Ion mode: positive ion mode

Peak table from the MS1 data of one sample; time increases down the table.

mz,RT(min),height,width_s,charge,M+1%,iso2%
627.535,4.59,3.6e3,15,-,-,-
287.173,4.60,6.5e3,2,-,-,-
812.716,4.60,2.6e3,2,-,-,-
367.135,4.62,5.0e3,2,-,-,-
301.075,4.62,4.8e3,7,-,-,-
782.563,4.62,2.9e3,5,-,-,-
316.246,4.62,2.6e3,2,-,-,-
255.942,4.64,9.5e3,2,-,-,-
167.547,4.64,3.0e3,5,-,-,-
282.907,4.64,2.9e3,2,-,-,-
700.462,4.65,4.7e3,2,-,-,-
758.567,4.65,3.3e3,31,-,-,-
542.366,4.65,2.6e3,2,-,-,-
250.177,4.65,5.3e3,6,-,-,-
760.584,4.66,5.7e3,40,-,-,-
255.945,4.66,9.8e3,47,-,-,-
279.092,4.66,9.5e3,118,-,-,-
126.989,4.67,4.1e3,19,-,-,-
362.192,4.67,2.6e3,2,-,-,-
129.979,4.68,3.0e3,42,-,-,-
255.942,4.69,9.8e3,2,-,-,-
218.974,4.69,2.5e3,3,-,-,-
271.188,4.70,8.6e3,2,-,-,-
782.573,4.70,2.7e3,6,-,-,-
247.176,4.71,3.9e3,3,-,-,-
223.063,4.72,2.8e3,3,-,-,-
259.124,4.72,2.7e3,3,-,-,-
292.153,4.73,1.5e4,3,1,14,-
167.549,4.74,3.4e3,15,-,-,-
165.046,4.75,5.8e3,104,-,-,-
236.999,4.75,4.5e3,46,-,-,-
176.553,4.75,3.6e3,129,-,-,-
156.040,4.76,7.8e3,64,2,17,-
255.013,4.76,2.7e3,7,-,-,-
278.027,4.76,2.6e3,51,-,-,-
359.288,4.78,3.3e3,2,-,-,-
206.189,4.78,3.1e3,3,-,-,-
229.139,4.78,2.5e3,3,-,-,-
147.035,4.78,3.5e3,66,-,-,-
260.166,4.79,2.5e3,3,-,-,-
